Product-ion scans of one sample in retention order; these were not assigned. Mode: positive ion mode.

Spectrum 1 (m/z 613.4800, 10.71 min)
# Very strong, > 70 %
613.4803
# Medium, 10–30 %
357.2303 611.4644
# Weak, ≤ 10 %
107.0553 109.0727 123.0494 147.0895 195.0777 269.2154 310.3018 353.1962 355.2141 358.2354 359.2127 359.2467 610.4837 610.5704 611.3196

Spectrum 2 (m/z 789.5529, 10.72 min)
# Very strong, > 70 %
789.5530
# Medium, 10–30 %
279.0724 729.5320 786.5887 787.5941
# Weak, ≤ 10 %
184.0507 207.0805 217.0663 233.0647 261.0593 280.0780 297.0852 353.1494 617.4068 677.4249 730.5357 731.5357 785.5844

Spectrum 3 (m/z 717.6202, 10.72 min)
# Very strong, > 70 %
352.3112 416.3127
# Medium, 10–30 %
108.0176 353.3147 417.3147
# Weak, ≤ 10 %
334.2985 398.3038 418.3121 428.3666 714.5339 715.5580

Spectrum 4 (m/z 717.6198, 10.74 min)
# Very strong, > 70 %
352.3111 416.3127
# Medium, 10–30 %
108.0172 353.3125 417.3162
# Weak, ≤ 10 %
349.1867 398.3012 418.3124 428.3694 714.0257 714.5240 715.0253 715.5476

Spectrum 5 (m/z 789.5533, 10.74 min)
# Very strong, > 70 %
789.5540
# Medium, 10–30 %
279.0723 297.0844 786.5939
# Weak, ≤ 10 %
205.0682 207.0835 233.0651 235.0796 251.0752 261.0626 353.1509 617.4051 618.4075 674.4640 677.4257 729.5306 730.5342 787.5927

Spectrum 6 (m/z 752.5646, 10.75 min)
# Very strong, > 70 %
361.2645
# Medium, 10–30 %
203.1588 362.2672 392.2827 611.5364
# Weak, ≤ 10 %
119.0570 121.0720 133.0740 135.0912 269.2109 294.3039 307.2906 393.2879 694.5443 749.5651 749.6185 750.5755 750.6251

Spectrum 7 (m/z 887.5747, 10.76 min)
# Very strong, > 70 %
591.2587
# Strong, 30–70 %
592.2619 609.2707 887.5723
# Medium, 10–30 %
608.2629 610.2738 869.5649
# Weak, ≤ 10 %
531.2360 532.2416 549.2438 559.2307 593.2662 607.2582 611.2783 870.5656 884.6290 885.5596 885.6324

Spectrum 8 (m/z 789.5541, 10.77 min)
# Very strong, > 70 %
789.5540
# Medium, 10–30 %
279.0723 297.0827 729.5313
# Weak, ≤ 10 %
184.0521 187.0518 205.0668 233.0624 251.0747 261.0615 280.0741 298.0898 353.1534 617.3964 677.4283 730.5345 786.5956 787.6118

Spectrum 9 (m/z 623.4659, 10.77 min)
# Very strong, > 70 %
540.0026 623.4654
# Medium, 10–30 %
367.2135 393.9627 413.9679 455.9789 475.9912 477.9872 558.0154
# Weak, ≤ 10 %
84.9948 307.1903 369.2321 415.9693 541.0014 563.4390 564.4492 620.5208 621.5001

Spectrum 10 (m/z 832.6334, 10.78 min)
# Very strong, > 70 %
832.6321
# Medium, 10–30 %
355.1776 829.6382 830.6334
# Weak, ≤ 10 %
104.0750 323.1841 339.1828 340.1934 356.1803 357.1819 429.3224 469.3643 529.4147 694.5497 695.5509 719.4598 766.5812 828.6459

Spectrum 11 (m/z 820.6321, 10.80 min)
# Very strong, > 70 %
820.6321
# Weak, ≤ 10 %
184.0513 635.5356 753.5524 759.5379 760.5306 817.6503 818.6388

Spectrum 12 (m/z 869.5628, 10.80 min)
# Very strong, > 70 %
869.5643
# Strong, 30–70 %
591.2594
# Medium, 10–30 %
592.2634
# Weak, ≤ 10 %
593.2716 594.2731 867.6745

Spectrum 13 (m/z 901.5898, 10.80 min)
# Very strong, > 70 %
591.2590
# Strong, 30–70 %
592.2610 623.2859 901.5893
# Medium, 10–30 %
531.2363 559.2292 563.2634 622.2788 624.2898 625.2651 869.5607 870.5707
# Weak, ≤ 10 %
538.2562 560.2347 564.2684 590.2498 593.2672 898.5984

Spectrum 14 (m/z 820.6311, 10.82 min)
# Very strong, > 70 %
820.6311
# Weak, ≤ 10 %
184.0506 759.5308 817.6245 818.6244

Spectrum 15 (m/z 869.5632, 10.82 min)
# Very strong, > 70 %
869.5616
# Strong, 30–70 %
591.2601
# Medium, 10–30 %
592.2637
# Weak, ≤ 10 %
533.2563 593.2720 594.2690 867.6927

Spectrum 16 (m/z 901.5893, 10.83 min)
# Very strong, > 70 %
591.2607 901.5911
# Strong, 30–70 %
592.2587 623.2876 625.2714
# Medium, 10–30 %
538.2508 559.2326 563.2620 593.2667 607.2581 609.2401 622.2795 624.2916 626.2689 627.2491 869.5656 898.5984 899.6704

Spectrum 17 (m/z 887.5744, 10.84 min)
# Very strong, > 70 %
591.2602
# Strong, 30–70 %
592.2632 609.2706
# Medium, 10–30 %
531.2368 608.2629 610.2736 869.5623 887.5742
# Weak, ≤ 10 %
532.2402 548.2410 549.2475 559.2321 560.2365 593.2660 611.2769 870.5649

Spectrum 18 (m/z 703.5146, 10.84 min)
# Very strong, > 70 %
703.5138
# Medium, 10–30 %
591.3867
# Weak, ≤ 10 %
286.1281 322.1538 350.1472 434.2877 462.2789 479.2580 480.2632 592.3894 593.3931 647.4505 700.5498 701.5638

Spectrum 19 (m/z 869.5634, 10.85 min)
# Very strong, > 70 %
869.5630
# Strong, 30–70 %
591.2617 592.2640 593.2731
# Medium, 10–30 %
533.2499 594.2777
# Weak, ≤ 10 %
104.0752 531.2317 534.2479 595.2792 865.6810 866.5888 866.6901 867.6772

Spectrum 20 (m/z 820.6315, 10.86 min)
# Very strong, > 70 %
820.6309
# Weak, ≤ 10 %
123.0514 146.9557 184.0509 224.1830 226.9315 260.1456 586.5182 635.5338 753.5739 759.5323 760.5370 765.5337 816.6408 817.5969 817.6387 818.4968 818.6152

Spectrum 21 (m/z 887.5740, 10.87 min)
# Very strong, > 70 %
591.2599
# Strong, 30–70 %
592.2629 609.2702
# Medium, 10–30 %
531.2365 608.2631 610.2731 869.5623 887.5739
# Weak, ≤ 10 %
532.2421 549.2478 550.2528 559.2321 560.2359 593.2655 611.2782 870.5659

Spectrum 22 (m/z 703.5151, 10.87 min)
# Very strong, > 70 %
703.5144
# Medium, 10–30 %
591.3863
# Weak, ≤ 10 %
168.0408 286.1298 304.1427 322.1537 350.1455 434.2874 461.2430 462.2808 479.2589 480.2646 592.3917 593.3943 645.5108 700.5502 701.5323

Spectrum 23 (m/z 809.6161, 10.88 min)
# Very strong, > 70 %
809.6168
# Weak, ≤ 10 %
179.0831 527.3464 583.2564 806.6096 807.6176

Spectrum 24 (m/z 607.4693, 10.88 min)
# Very strong, > 70 %
607.4689
# Medium, 10–30 %
323.1889 349.2013 605.4462 605.5068
# Weak, ≤ 10 %
109.0713 235.1158 249.1656 301.1989 325.2018 348.2844 349.2878 352.2662 353.2056 355.2167 604.4130 604.4712 604.5245

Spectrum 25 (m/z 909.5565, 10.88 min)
# Very strong, > 70 %
631.2535 909.5558
# Strong, 30–70 %
632.2573
# Medium, 10–30 %
537.2258 555.2355 581.2139 587.2631 613.2422 633.2636
# Weak, ≤ 10 %
538.2290 556.2343 582.2145 588.2617 614.2468

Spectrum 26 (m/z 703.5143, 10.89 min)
# Very strong, > 70 %
703.5143
# Medium, 10–30 %
591.3862
# Weak, ≤ 10 %
97.0688 145.0741 161.1086 255.1970 311.2638 335.2096 479.2536 480.2583 592.3921 593.3919 645.5101 646.5134 700.5298 700.5699 701.5689 702.0099

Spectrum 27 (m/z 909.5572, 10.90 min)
# Very strong, > 70 %
631.2526 909.5558
# Strong, 30–70 %
632.2559
# Medium, 10–30 %
537.2219 555.2336 581.2149 587.2607 613.2415
# Weak, ≤ 10 %
538.2280 539.2333 556.2372 582.2138 588.2651 599.2279 614.2463 633.2578

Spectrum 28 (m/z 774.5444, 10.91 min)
# Very strong, > 70 %
731.5018 774.5444
# Strong, 30–70 %
163.9844 633.5199 732.5043
# Medium, 10–30 %
120.9366 145.9717 307.2878 463.2166 611.5370 634.5266 771.6005 772.0653 772.5742
# Weak, ≤ 10 %
464.2167 612.5453 635.5346 733.5065

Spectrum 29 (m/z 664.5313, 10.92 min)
# Very strong, > 70 %
664.5310
# Strong, 30–70 %
408.2828 600.5323
# Medium, 10–30 %
344.2817 601.5370
# Weak, ≤ 10 %
136.0460 276.2198 279.1044 311.2830 345.2862 346.2994 409.2883 410.2880 422.2992 602.5345 661.5431 662.5209 662.5833

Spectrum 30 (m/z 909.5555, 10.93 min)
# Very strong, > 70 %
631.2515 909.5554
# Strong, 30–70 %
632.2553
# Medium, 10–30 %
537.2250 555.2363 581.2162 587.2598 613.2416 633.2592
# Weak, ≤ 10 %
538.2277 556.2416 582.2141 588.2717 614.2441 615.2512 630.2430

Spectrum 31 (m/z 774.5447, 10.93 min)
# Very strong, > 70 %
731.5015 774.5441
# Strong, 30–70 %
163.9851 633.5237 732.5070
# Medium, 10–30 %
120.9374 145.9723 307.2869 463.2158 634.5259 771.5606 772.5739
# Weak, ≤ 10 %
104.0758 518.3782 611.5411 635.5210 733.5042 772.0571

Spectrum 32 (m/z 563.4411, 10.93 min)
# Very strong, > 70 %
563.4420
# Medium, 10–30 %
307.1917
# Weak, ≤ 10 %
93.0374 119.0541 121.0709 133.0712 135.0935 161.1078 185.1132 262.2357 282.2617 308.1921 309.2058 310.3013 560.5291 561.3647 561.4193 561.5228

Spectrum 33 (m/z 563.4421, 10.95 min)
# Very strong, > 70 %
563.4420
# Medium, 10–30 %
307.1914
# Weak, ≤ 10 %
105.0398 107.0555 109.0726 121.0730 147.0897 159.0911 211.1313 262.2385 282.2681 308.1934 309.2074 310.2972 325.2044 560.5153 561.4462 561.5314

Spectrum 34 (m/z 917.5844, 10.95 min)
# Very strong, > 70 %
917.5851
# Strong, 30–70 %
579.2593 639.2807 885.5575
# Medium, 10–30 %
552.2703 580.2633 607.2527 640.2850 886.5579
# Weak, ≤ 10 %
503.2420 521.2532 553.2753 565.2466 606.2458 608.2592 641.2859 799.5568 887.5570

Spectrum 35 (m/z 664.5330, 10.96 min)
# Very strong, > 70 %
664.5341
# Strong, 30–70 %
279.1047 408.2868 600.5259 661.4824
# Medium, 10–30 %
344.2831 422.2996 495.2672 551.3260 601.5377 662.4883
# Weak, ≤ 10 %
280.1119 358.2991 409.2902 439.1983 496.2656 607.3915 661.5556

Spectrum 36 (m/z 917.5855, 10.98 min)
# Very strong, > 70 %
639.2815 917.5851
# Strong, 30–70 %
579.2598 885.5590
# Medium, 10–30 %
552.2724 565.2443 580.2630 607.2557 608.2562 640.2850 886.5598
# Weak, ≤ 10 %
503.2400 521.2532 606.2480 641.2878 799.5580 858.5716 887.5638

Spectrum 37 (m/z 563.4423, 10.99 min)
# Very strong, > 70 %
563.4413
# Medium, 10–30 %
307.1912
# Weak, ≤ 10 %
93.0378 95.0170 107.0566 119.0577 121.0707 133.0760 161.1086 173.1086 279.2164 308.1940 309.2024 310.2998 560.3813 560.5259 561.4018 561.4482

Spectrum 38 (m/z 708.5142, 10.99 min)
# Very strong, > 70 %
495.2621 551.3265 607.3907 663.4539
# Strong, 30–70 %
552.3303 608.3939 664.4581
# Medium, 10–30 %
439.1989 496.2670
# Weak, ≤ 10 %
440.2048 497.2708 553.3339 609.3973 665.4613

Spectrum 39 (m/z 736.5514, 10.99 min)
# Very strong, > 70 %
736.5551
# Medium, 10–30 %
416.3069 480.3089 672.5536
# Weak, ≤ 10 %
74.0602 358.2974 417.3107 418.3154 481.3091 482.3081 614.5460 630.5455 669.5382 673.5589 674.5643 721.5508 733.6103 734.5999

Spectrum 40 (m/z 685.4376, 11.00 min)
# Very strong, > 70 %
685.4375
# Weak, ≤ 10 %
682.6003

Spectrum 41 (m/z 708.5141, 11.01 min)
# Very strong, > 70 %
495.2626 551.3268 607.3905 663.4543
# Strong, 30–70 %
552.3303 608.3940 664.4579
# Medium, 10–30 %
439.1964 496.2661
# Weak, ≤ 10 %
440.2008 497.2681 553.3336 609.3983 665.4608

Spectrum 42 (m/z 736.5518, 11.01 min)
# Very strong, > 70 %
736.5554
# Medium, 10–30 %
416.3071 480.3061 672.5556 673.5573
# Weak, ≤ 10 %
74.0607 358.3001 374.2925 417.3136 418.3197 481.3121 482.3033 614.5474 615.5485 630.5517 669.5421 674.5630 721.5338

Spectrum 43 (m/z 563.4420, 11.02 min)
# Very strong, > 70 %
563.4407
# Medium, 10–30 %
307.1914
# Weak, ≤ 10 %
107.0538 133.0750 147.0896 161.0720 161.1109 173.1097 189.1406 199.1276 267.1930 308.1952 560.4665 560.5228 561.3380 561.3951 561.4586 561.5132

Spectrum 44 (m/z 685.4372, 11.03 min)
# Very strong, > 70 %
685.4370

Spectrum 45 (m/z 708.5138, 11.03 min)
# Very strong, > 70 %
495.2619 551.3264 607.3903 663.4547
# Strong, 30–70 %
552.3302 608.3942 664.4573
# Medium, 10–30 %
439.1974 496.2658
# Weak, ≤ 10 %
440.2018 497.2681 553.3329 609.3967 665.4601

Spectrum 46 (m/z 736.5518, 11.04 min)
# Very strong, > 70 %
736.5541
# Medium, 10–30 %
416.3067 480.3082 672.5541 673.5582
# Weak, ≤ 10 %
74.0615 358.3019 417.3102 418.3188 481.3098 482.3087 614.5504 615.5538 630.5403 631.5470 669.5452 670.5518 674.5609

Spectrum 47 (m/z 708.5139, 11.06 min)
# Very strong, > 70 %
495.2637 551.3265 607.3901
# Strong, 30–70 %
496.2647 552.3299 608.3946 663.4540 664.4593
# Medium, 10–30 %
439.1961
# Weak, ≤ 10 %
440.2004 553.3356 609.3969 665.4605

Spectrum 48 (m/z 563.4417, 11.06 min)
# Very strong, > 70 %
563.4415
# Medium, 10–30 %
307.1905
# Weak, ≤ 10 %
95.0165 107.0549 119.0563 121.0725 133.0749 145.0754 147.0907 149.0709 159.0916 161.0722 173.1084 285.2076 308.1950 325.2006 560.5157 561.5256

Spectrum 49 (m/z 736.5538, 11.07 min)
# Very strong, > 70 %
736.5532
# Strong, 30–70 %
672.5545
# Medium, 10–30 %
416.3073 480.3079 673.5619
# Weak, ≤ 10 %
74.0613 358.2939 417.3085 418.3162 481.3080 614.5499 615.5560 630.5424 631.5472 669.5505 670.5446 674.5607 721.5371

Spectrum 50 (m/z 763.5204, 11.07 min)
# Very strong, > 70 %
101.0396 760.6443
# Strong, 30–70 %
761.6458
# Medium, 10–30 %
102.0436 102.0971 196.0742 334.3011 458.3255 459.3235
# Weak, ≤ 10 %
335.3032 352.3087 394.3221 395.3287 440.3107 460.3173 707.5131 708.5065 759.5916

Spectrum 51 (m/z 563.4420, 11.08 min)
# Very strong, > 70 %
563.4415
# Medium, 10–30 %
307.1908
# Weak, ≤ 10 %
93.0373 95.0172 107.0553 119.0571 121.0716 131.0582 135.0893 145.0758 149.0708 159.0925 161.0722 163.0880 285.2081 308.1945 560.5192 561.5215

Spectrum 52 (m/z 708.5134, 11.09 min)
# Very strong, > 70 %
495.2629 551.3268 607.3923 663.4544
# Strong, 30–70 %
496.2661 608.3926 664.4577
# Medium, 10–30 %
439.1977 552.3306 609.3990
# Weak, ≤ 10 %
497.2648 553.3310 639.4925 665.4575 705.4996 706.4958 706.5781

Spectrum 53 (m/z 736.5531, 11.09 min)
# Very strong, > 70 %
736.5538
# Medium, 10–30 %
416.3074 480.3072 672.5593 673.5602
# Weak, ≤ 10 %
163.9844 331.1784 417.3096 418.3278 481.3105 614.5555 669.5457 670.5458 674.5621 733.5208 733.5420 733.6030 734.5547

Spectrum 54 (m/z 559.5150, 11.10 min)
# Very strong, > 70 %
559.5152
# Strong, 30–70 %
307.1909
# Medium, 10–30 %
95.0166
# Weak, ≤ 10 %
107.0555 119.0565 121.0710 131.0581 133.0744 135.0892 145.0756 149.0709 157.0769 159.0928 161.0729 173.1085 285.2082 308.1952 325.2010

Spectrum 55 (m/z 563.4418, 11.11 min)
# Very strong, > 70 %
563.4413
# Medium, 10–30 %
307.1903
# Weak, ≤ 10 %
95.0169 107.0547 119.0561 121.0720 131.0583 133.0743 135.0895 145.0751 147.0911 149.0707 159.0925 161.0723 285.2072 308.1939 560.5189 561.5221

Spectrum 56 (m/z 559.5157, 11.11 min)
# Very strong, > 70 %
559.5151
# Medium, 10–30 %
307.1909
# Weak, ≤ 10 %
93.0377 95.0169 107.0551 119.0564 121.0714 131.0583 133.0738 135.0901 145.0759 149.0710 159.0926 161.0721 161.1085 163.0878 285.2061 308.1943

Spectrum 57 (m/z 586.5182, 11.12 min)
# Very strong, > 70 %
282.2661 283.2695
# Strong, 30–70 %
149.0706 281.2829 285.2050 299.2912 300.2947
# Medium, 10–30 %
95.0159 107.0548 119.0557 131.0569 145.0753 161.1095 211.1281 267.1952 331.2171 538.5335 584.4976

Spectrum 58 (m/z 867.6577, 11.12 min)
# Very strong, > 70 %
867.6592
# Medium, 10–30 %
796.5234
# Weak, ≤ 10 %
323.1448 329.1462 373.1934 560.5214 563.4445 564.4438 565.4435 585.3854 593.2790 701.5935 797.5314 799.5468 811.4658 864.6830 865.6226 865.6879

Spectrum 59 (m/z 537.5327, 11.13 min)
# Very strong, > 70 %
282.2652
# Medium, 10–30 %
281.2818 283.2688 299.2932
# Weak, ≤ 10 %
284.2732 300.2947

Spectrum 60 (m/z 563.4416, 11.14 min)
# Very strong, > 70 %
563.4411
# Medium, 10–30 %
307.1912 560.5189
# Weak, ≤ 10 %
95.0169 107.0547 119.0568 121.0725 131.0580 133.0728 135.0902 145.0751 149.0709 159.0922 161.0720 161.1083 285.2101 308.1942 561.5222

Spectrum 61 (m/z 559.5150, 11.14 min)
# Very strong, > 70 %
559.5152
# Weak, ≤ 10 %
95.0167 149.0716 161.0728 302.2708 307.1902

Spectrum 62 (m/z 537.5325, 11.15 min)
# Very strong, > 70 %
282.2657
# Medium, 10–30 %
281.2820 283.2673 299.2929
# Weak, ≤ 10 %
300.2949

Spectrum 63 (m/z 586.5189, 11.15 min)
# Very strong, > 70 %
282.2670 283.2687
# Strong, 30–70 %
299.2929 300.2949 331.2480 583.4694
# Medium, 10–30 %
266.2696 281.2811 284.2728 328.2502 332.2525 538.5299 539.5370 584.4912
# Weak, ≤ 10 %
161.0761 327.2165 566.5544 583.5342

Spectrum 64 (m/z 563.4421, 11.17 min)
# Very strong, > 70 %
560.5187 563.4417
# Medium, 10–30 %
307.1913 561.5200
# Weak, ≤ 10 %
95.0159 107.0543 149.0709 161.0705 308.1922 309.2083 559.5123

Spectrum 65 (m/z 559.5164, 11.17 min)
# Very strong, > 70 %
559.5157
# Weak, ≤ 10 %
95.0172 149.0693 161.0721 163.0863 302.2703 307.1902 556.5300

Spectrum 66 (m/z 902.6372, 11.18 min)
# Very strong, > 70 %
834.6463
# Strong, 30–70 %
835.6513
# Medium, 10–30 %
836.6540
# Weak, ≤ 10 %
837.6530 899.6912 900.6971

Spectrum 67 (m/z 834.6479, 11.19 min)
# Very strong, > 70 %
834.6483
# Weak, ≤ 10 %
831.6544 832.6580

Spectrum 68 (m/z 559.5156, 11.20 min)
# Very strong, > 70 %
559.5162
# Weak, ≤ 10 %
95.0172 101.0401 121.0708 161.0721 163.0921 175.0862 295.1081 302.2698 307.1908 309.1640 432.3535 556.2621 556.4626 556.5298 557.3995 557.4424 557.4813

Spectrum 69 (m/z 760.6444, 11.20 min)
# Very strong, > 70 %
760.6454
# Medium, 10–30 %
196.0736
# Weak, ≤ 10 %
101.0380 123.0875 197.0764 331.1733 349.1813 377.2208 394.3257 458.3233 479.2209 505.3924 719.5907 757.4965 757.5750 757.7021 758.3928 758.6062

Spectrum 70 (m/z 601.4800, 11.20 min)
# Very strong, > 70 %
601.4806
# Medium, 10–30 %
598.5261 599.5153
# Weak, ≤ 10 %
69.0367 109.0690 179.1202 196.0752 282.2615 322.3176 329.1433 345.2239 598.4739 599.3369

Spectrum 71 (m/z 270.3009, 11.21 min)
# Very strong, > 70 %
270.3002
# Strong, 30–70 %
186.2008
# Medium, 10–30 %
226.2355
# Weak, ≤ 10 %
98.0667 102.0990 145.0768 148.0617 184.1815 187.2032 227.2414 230.1202 268.2519

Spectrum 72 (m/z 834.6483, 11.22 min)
# Very strong, > 70 %
834.6483
# Weak, ≤ 10 %
831.6451 832.6716

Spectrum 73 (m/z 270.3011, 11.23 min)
# Very strong, > 70 %
270.3014
# Strong, 30–70 %
186.2004
# Medium, 10–30 %
187.2045 226.2342
# Weak, ≤ 10 %
132.9583 144.0807 145.0734 147.0909 158.1690 184.1816 227.2368 230.1278 254.2356 268.2500

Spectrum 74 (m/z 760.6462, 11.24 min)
# Very strong, > 70 %
760.6462
# Medium, 10–30 %
196.0734
# Weak, ≤ 10 %
101.0397 102.0969 129.9801 147.9858 197.0788 349.1940 353.1669 377.2180 394.3200 458.3187 479.2299 504.4037 707.4887 719.5792 757.5832 758.6111

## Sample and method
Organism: Sarcophyton glaucum
MS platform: maXis
Study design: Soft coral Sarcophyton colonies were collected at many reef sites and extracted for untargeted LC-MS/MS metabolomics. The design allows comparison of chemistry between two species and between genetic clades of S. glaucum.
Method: C18 reverse phase, ESI positive, maXis
Material: soft coral tissue, dried
Extract: dichloromethane-methanol (1:1)
Latitude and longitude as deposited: 7.27 N, 134.53 E
Genotype: clade F
Data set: Sarcophyton coral samples from Palau
